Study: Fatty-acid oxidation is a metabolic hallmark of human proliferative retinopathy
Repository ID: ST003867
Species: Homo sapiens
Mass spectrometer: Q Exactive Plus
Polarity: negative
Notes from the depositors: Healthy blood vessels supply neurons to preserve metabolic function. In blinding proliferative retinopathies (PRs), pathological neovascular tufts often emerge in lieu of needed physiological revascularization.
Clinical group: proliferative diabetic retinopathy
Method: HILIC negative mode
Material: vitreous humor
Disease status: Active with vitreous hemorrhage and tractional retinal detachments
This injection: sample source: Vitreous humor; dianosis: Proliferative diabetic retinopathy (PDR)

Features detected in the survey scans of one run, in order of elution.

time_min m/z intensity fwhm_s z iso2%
9.35 310.036 1.6e5 14 - -
9.35 175.051 1.4e5 5 - -
9.36 234.976 1.6e5 83 - -
9.37 345.014 1.7e5 57 - -
9.37 173.962 1.3e5 6 - -
9.37 108.996 6.1e5 1 - -
9.37 172.952 3.5e5 4 - -
9.38 310.902 1.7e6 47 - -
9.38 401.078 1.4e6 10 1 -
9.38 111.009 3.2e5 1 - -
9.38 312.899 2.6e5 36 - -
9.38 175.954 2.2e5 68 - -
9.38 233.978 2.1e5 61 - -
9.38 293.945 2.1e5 52 - -
9.38 410.084 1.6e5 5 - -
9.38 371.869 1.5e5 26 - -
9.39 116.929 6.2e5 3 - -
9.41 212.067 2.4e5 4 - -
9.41 129.019 7.3e5 1 - -
9.41 108.996 5.6e5 5 - -
9.42 105.019 6.4e5 2 - -
9.42 172.951 4.0e5 7 - -
9.42 212.066 3.1e5 18 - -
9.42 142.020 2.8e5 5 - -
9.42 313.931 1.9e5 34 - -
9.42 205.035 1.0e6 4 - -
9.42 235.954 1.4e5 11 - -
9.44 76.970 1.5e6 6 - -
9.44 89.024 1.5e6 16 - -
9.45 214.080 1.8e5 3 - -
9.46 111.005 3.7e5 3 - -
9.48 154.947 1.6e6 1 - -
9.48 191.003 8.1e5 2 - -
9.48 113.013 4.0e5 11 - -
9.48 156.001 2.2e5 4 - -
9.48 184.977 2.8e5 2 - -
9.48 236.992 2.1e5 8 - -
9.48 175.014 1.8e5 4 - -
9.49 111.005 4.2e5 3 - -
9.49 250.987 3.2e5 6 - -
9.49 191.005 8.3e5 5 - -
9.50 191.008 1.4e6 5 - -
9.50 174.013 7.2e5 12 - -
9.50 191.036 6.6e5 7 - -
9.50 111.012 4.2e5 2 - -
9.50 273.010 3.8e5 7 - -
9.50 234.922 1.5e5 3 - -
9.51 111.013 4.1e5 5 - -
9.51 201.026 6.4e5 385 - -
9.51 154.947 1.5e6 1 - -
9.51 213.002 7.8e5 11 - -
9.51 130.023 4.6e5 10 - -
9.51 218.007 3.4e5 17 - -
9.51 174.993 3.1e5 22 - -
9.51 168.999 3.1e5 8 - -
9.52 214.081 2.1e5 6 - -
9.53 101.024 2.2e5 3 - -
9.53 405.029 2.1e5 4 - -
9.53 225.080 1.8e5 2 - -
9.54 202.988 2.3e5 4 - -
9.54 147.030 1.4e6 13 - -
9.54 288.988 7.1e5 9 - -
9.54 294.994 6.6e5 9 - -
9.55 130.999 9.7e5 11 - -
9.55 157.123 3.0e5 1 - -
9.55 293.997 2.2e5 1 - -
9.55 468.286 2.0e5 4 - -
9.55 154.999 7.9e5 13 - -
9.55 192.020 6.2e5 2 - -
9.55 192.014 3.2e5 3 - -
9.57 88.012 3.1e5 9 - -
9.58 111.013 4.0e5 5 - -
9.58 131.035 1.7e5 2 - -
9.59 468.286 2.1e5 2 - -
9.62 103.040 2.1e5 2 - -
9.62 111.005 2.6e5 4 - -
9.62 214.081 1.9e5 4 - -
9.62 203.023 1.4e5 2 - -
9.63 76.970 1.5e6 5 - -
9.63 156.998 1.9e5 2 - -
9.64 121.030 2.6e5 81 - -
9.65 486.315 1.6e5 1 - -
9.65 212.064 2.7e5 3 - -
9.65 156.991 2.1e5 25 - -
9.66 365.054 1.5e5 1 - -
9.66 142.020 2.7e5 7 - -
9.67 172.950 3.0e5 3 - -
9.67 494.302 2.1e5 3 - -
9.68 191.013 9.4e5 3 - -
9.68 105.019 5.5e5 4 - -
9.68 99.006 2.1e5 48 - -
9.69 172.950 4.0e5 3 - -
9.69 212.065 3.7e5 6 - -
9.69 89.024 1.3e6 2 - -
9.71 103.004 1.3e5 8 - -
9.72 177.040 5.6e5 83 - -
9.72 95.980 5.2e5 10 - -
9.72 253.075 1.8e5 19 - -
9.72 89.024 1.5e6 5 - -
9.72 165.019 2.6e5 50 - -
9.72 272.883 1.6e5 106 - -
9.72 105.019 5.7e5 3 - -
9.72 116.929 5.0e5 7 - -
9.72 117.019 4.0e5 6 - -
9.72 119.017 4.0e5 22 - -
9.72 187.973 1.7e5 32 - -
9.73 254.961 2.6e5 107 - -
9.74 172.952 3.5e5 1 - -
9.75 212.086 2.7e5 13 - -
9.75 130.087 1.5e5 26 - -
9.76 172.951 3.5e5 6 - -
9.77 105.019 6.1e5 2 - -
9.77 117.019 4.5e5 11 - -
9.77 196.994 3.1e5 78 - -
9.77 425.292 2.4e5 51 - -
9.78 172.950 4.3e5 3 - -
9.78 212.083 2.2e5 12 - -
9.80 129.019 6.9e5 2 - -
9.80 176.047 1.1e6 79 - -
9.82 168.963 1.7e5 30 - -
9.83 105.019 5.6e5 5 - -
9.83 108.996 5.5e5 3 - -
9.84 186.974 1.4e6 56 - -
9.84 85.029 1.4e6 2 - -
9.84 95.980 5.3e5 21 - -
9.84 142.020 2.5e5 6 - -
9.84 313.042 1.9e5 30 - -
9.84 135.030 1.6e5 53 - -
9.84 177.047 1.6e5 60 - -
9.84 172.950 3.8e5 8 - -
9.84 173.962 1.8e5 14 - -
9.84 194.053 1.9e5 67 1 -
9.84 156.952 1.3e5 111 - -
9.85 89.024 1.3e6 3 - -
9.85 77.970 1.4e5 69 - -
9.89 214.079 1.3e5 16 - -
9.89 108.996 4.7e5 16 - -
9.89 364.239 1.6e5 13 - -
9.90 89.024 1.4e6 6 - -
9.90 105.019 5.6e5 2 - -
9.94 254.020 1.4e5 23 - -
9.95 172.952 4.5e5 2 - -
9.95 103.004 1.3e5 31 - -
9.96 142.020 2.3e5 5 - -
9.97 89.024 1.5e6 2 - -
9.97 174.962 9.2e5 313 - -
9.97 176.043 7.9e5 77 - -
9.97 194.906 7.3e5 141 - -
9.97 105.019 5.5e5 6 - -
9.97 266.046 2.5e5 9 - -
9.97 133.014 1.5e5 37 - -
9.98 143.743 1.4e5 129 - -
9.99 172.951 4.3e5 8 - -
10.00 116.929 5.1e5 21 - -
10.00 132.996 2.1e5 51 - -
10.00 195.051 1.9e5 39 - -
10.00 172.964 4.3e5 10 - -
10.01 89.024 1.4e6 1 - -
10.01 172.951 4.0e5 5 - -
10.02 89.024 1.1e6 2 - -
10.03 172.952 3.5e5 2 - -
10.03 173.961 1.4e5 3 - -
10.03 119.017 3.1e5 17 - -
10.05 89.024 1.4e6 2 - -
10.08 172.950 5.2e5 6 - -
10.09 285.047 7.7e5 99 - -
10.09 172.952 3.4e5 1 - -
10.09 246.940 2.5e5 55 - -
10.10 89.024 1.3e6 2 - -
10.11 172.950 5.2e5 6 - -
10.11 108.996 3.8e5 3 - -
10.11 142.020 2.1e5 4 - -
10.11 173.962 1.8e5 20 - -
10.13 89.024 1.3e6 3 - -
10.14 172.952 4.3e5 2 - -
10.15 105.019 5.1e5 6 - -
10.15 142.020 2.0e5 1 - -
10.16 116.929 4.8e5 39 - -
10.18 142.020 2.1e5 3 - -
10.20 105.019 4.9e5 1 - -
10.21 214.082 1.6e5 48 - -
10.21 212.065 3.0e5 19 - -
10.21 172.968 1.9e5 36 - -
10.22 105.019 5.4e5 4 - -
10.22 172.950 5.2e5 4 - -
10.23 175.954 2.5e5 293 - -
10.24 95.980 5.3e5 10 - -
10.24 136.991 3.8e5 99 - -
10.24 89.024 1.3e6 4 - -
10.27 212.065 2.6e5 42 - -
10.28 89.024 1.3e6 3 - -
10.30 96.977 3.8e5 155 - -
10.30 212.067 2.5e5 17 - -
10.31 142.020 2.1e5 4 - -
10.33 105.019 4.4e5 4 - -
10.34 172.951 4.1e5 5 - -
10.34 108.996 3.4e5 18 - -
10.35 142.020 2.0e5 7 - -
10.36 119.017 3.2e5 70 - -
10.36 95.980 5.1e5 3 - -
10.38 89.024 1.3e6 3 - -
10.38 173.009 7.2e5 8 1 -
10.38 105.019 4.4e5 4 - -
10.39 155.947 9.6e5 48 - -
10.39 172.952 3.6e5 4 - -
10.40 172.951 5.0e5 8 - -
10.41 89.024 1.4e6 3 - -
10.43 173.961 1.8e5 43 - -
10.45 173.009 6.6e5 4 - -
10.46 172.951 4.7e5 3 - -
10.46 172.966 4.7e5 300 - -
10.49 76.970 1.6e6 1 - -
10.49 325.019 1.5e5 12 - -
10.50 89.024 1.3e6 1 - -
10.50 173.009 6.2e5 3 - -
10.50 105.019 4.6e5 4 - -
10.52 105.019 3.8e5 4 - -
10.53 76.970 1.6e6 2 - -
10.53 173.009 5.9e5 4 - -
10.54 119.530 1.3e5 6 - -
10.54 141.525 1.3e5 7 - -
10.54 328.047 8.6e5 7 - -
10.55 212.067 1.7e5 14 - -
10.55 172.950 4.4e5 17 - -
10.55 329.050 1.6e5 5 - -
10.55 163.520 1.4e5 5 - -
10.59 95.980 5.2e5 58 - -
10.60 105.019 4.1e5 2 - -
10.60 291.021 1.8e5 136 - -
10.60 133.014 1.3e5 33 - -
10.60 89.024 1.3e6 2 1 -
10.61 173.009 6.3e5 38 - -
10.63 76.970 1.6e6 2 - -
10.63 89.024 1.5e6 3 - -
10.65 76.970 1.6e6 2 - -
10.65 89.024 1.2e6 2 - -
10.69 89.024 1.4e6 1 - -
10.70 299.056 1.4e5 6 - -
10.71 76.970 1.7e6 3 - -
10.71 172.952 4.1e5 5 - -
10.72 76.970 1.6e6 2 - -
10.72 105.019 3.8e5 7 - -
10.75 328.047 6.1e5 7 1 -
10.75 132.996 1.3e5 19 - -
10.75 76.970 1.6e6 2 - -
10.77 172.951 3.6e5 4 - -
10.77 89.024 1.4e6 8 - -
10.80 249.038 1.3e5 98 - -
10.82 89.024 1.3e6 3 - -
10.85 76.970 1.7e6 2 - -
10.86 76.970 1.6e6 1 - -
10.86 116.929 4.3e5 42 - -
10.86 105.019 3.6e5 2 - -
10.86 212.065 1.9e5 9 - -
10.86 120.022 1.5e5 28 - -
10.87 89.024 1.4e6 1 - -
10.88 76.970 1.6e6 3 - -
10.89 89.024 1.3e6 2 - -
10.90 228.370 1.5e5 2 - -
10.92 172.951 4.6e5 13 - -
10.92 212.066 1.9e5 14 - -
10.93 89.024 1.3e6 2 - -
10.93 76.970 1.7e6 2 - -
10.94 105.019 3.4e5 11 - -
10.95 172.968 2.0e5 20 - -
10.98 172.951 5.1e5 16 - -
10.98 76.970 1.7e6 3 - -
11.02 89.024 1.4e6 2 - -
11.02 155.947 9.5e5 110 - -
11.04 212.065 1.8e5 17 - -
11.05 233.978 2.9e5 283 - -
11.06 247.041 3.0e5 177 - -
11.06 89.024 1.2e6 2 - -
11.06 172.951 4.1e5 8 - -
11.06 212.067 1.7e5 5 - -
11.11 89.024 1.4e6 3 - -
11.14 89.025 1.2e6 2 - -
11.15 76.970 1.7e6 4 - -
11.15 136.991 3.6e5 2 - -
11.16 115.004 1.8e5 49 - -
11.18 214.969 2.3e5 298 - -
11.19 172.951 3.7e5 5 - -
11.20 76.970 1.6e6 4 - -
11.24 172.952 4.7e5 2 - -
11.24 172.950 3.9e5 8 - -
11.26 214.082 1.4e5 6 - -
11.26 105.019 2.9e5 29 - -
11.28 89.024 1.3e6 1 - -
11.30 76.970 1.6e6 2 - -
11.30 172.951 3.7e5 9 - -
11.31 212.067 1.4e5 8 - -
11.37 89.024 1.1e6 2 1 -
11.37 136.991 3.5e5 12 - -
11.37 294.943 2.7e5 235 - -
11.37 234.976 2.3e5 286 - -
11.37 172.968 1.9e5 80 - -
11.38 76.970 1.5e6 3 - -
11.38 89.024 1.4e6 4 1 -
11.39 172.950 4.1e5 8 - -
11.40 89.024 1.1e6 2 - -
11.43 172.950 4.1e5 5 - -
11.44 172.951 3.7e5 8 - -
11.45 136.991 3.4e5 5 - -
11.46 89.024 1.2e6 4 - -
11.47 136.991 3.6e5 1 - -
11.47 212.064 1.6e5 5 - -
11.49 286.912 2.7e5 205 - -
11.50 95.980 4.8e5 23 - -
11.51 89.024 1.2e6 2 - -
11.51 136.991 3.5e5 3 - -
11.53 89.024 1.2e6 1 - -
11.53 120.022 1.8e5 33 - -
11.58 116.929 3.7e5 31 - -
11.58 212.065 1.8e5 9 - -
11.58 76.970 1.6e6 1 - -
11.58 311.902 1.2e6 195 - -
11.58 172.951 4.7e5 9 - -
11.58 208.935 4.3e5 229 - -
11.58 234.922 1.7e6 263 - -
11.58 352.858 5.6e5 172 - -
11.58 390.965 2.5e5 160 - -
11.58 235.921 2.2e5 158 - -
11.58 335.902 1.4e5 39 - -
11.60 89.024 1.2e6 4 - -
11.61 76.970 1.5e6 2 - -
11.64 89.024 1.2e6 3 - -
11.65 164.012 1.4e5 6 - -
11.65 76.970 1.2e6 1 - -
11.65 136.991 3.1e5 1 - -
11.66 210.932 1.8e5 151 - -
11.66 288.909 1.3e5 56 - -
11.67 76.970 1.5e6 2 - -
11.67 89.024 1.1e6 3 - -
11.67 172.951 4.1e5 8 - -
11.67 173.961 1.9e5 46 - -
11.68 234.929 3.2e5 241 - -
11.68 172.951 3.7e5 4 - -
11.69 76.970 1.5e6 1 - -
11.70 89.024 1.0e6 1 - -
11.73 76.970 1.5e6 4 - -
11.75 336.899 4.5e5 168 - -
11.75 172.950 3.7e5 7 - -
11.75 314.929 1.5e5 190 - -
11.76 89.024 1.1e6 7 - -
11.78 156.001 2.3e5 183 - -
11.80 76.970 1.5e6 4 1 -
11.81 295.888 1.4e5 48 - -
11.82 187.548 1.8e5 8 - -
11.84 212.067 1.5e5 11 - -
11.85 165.051 4.2e5 10 - -
11.86 187.046 6.9e5 10 - -
11.86 209.543 3.3e5 7 - -
11.86 550.768 2.0e5 137 - -
11.86 89.024 1.1e6 1 - -
11.86 172.950 4.0e5 12 - -
11.87 76.970 1.4e6 4 - -
11.87 209.041 9.3e5 11 - -
11.87 420.092 4.8e5 10 1 -
11.88 173.962 1.4e5 3 - -
11.90 89.024 1.1e6 2 - -
11.92 76.970 1.4e6 2 - -
11.93 89.024 1.2e6 4 - -
11.94 157.124 1.5e5 7 - -
11.96 76.970 1.5e6 2 - -
11.97 76.970 1.4e6 2 - -
11.98 293.891 1.2e6 197 - -
11.98 172.951 4.0e5 8 - -
11.99 89.024 1.2e6 3 - -
12.00 172.951 4.0e5 11 - -
12.03 76.970 1.5e6 2 - -
12.03 212.065 1.4e5 14 - -
12.05 371.869 7.7e5 171 - -
12.05 490.802 2.4e5 138 - -
12.05 312.899 8.5e5 195 - -
12.06 89.024 1.2e6 3 - -
12.06 172.951 3.7e5 6 - -
12.08 294.889 8.4e5 195 - -
12.09 76.970 1.5e6 3 - -
12.11 76.970 1.3e6 2 - -
12.11 89.024 1.2e6 3 - -
12.15 172.951 3.0e5 2 - -
12.18 105.019 1.9e5 24 - -
12.18 172.951 3.6e5 7 - -
12.19 212.065 1.3e5 9 - -
12.19 76.970 1.4e6 5 - -
12.19 157.124 1.3e5 48 - -
12.21 430.836 8.3e5 157 - -
12.21 372.866 5.4e5 175 - -
12.21 172.951 3.4e5 6 - -
12.21 76.970 1.3e6 2 - -
12.24 293.945 3.8e5 243 - -
12.25 76.970 1.4e6 3 - -
12.26 136.991 3.2e5 4 - -
12.32 165.051 4.2e5 14 - -
12.32 508.813 3.4e5 145 - -
12.33 172.951 3.6e5 9 - -
12.33 212.065 1.3e5 10 - -
12.34 209.041 8.1e5 16 - -
12.34 115.004 1.4e5 30 - -
12.35 313.898 1.4e5 98 - -
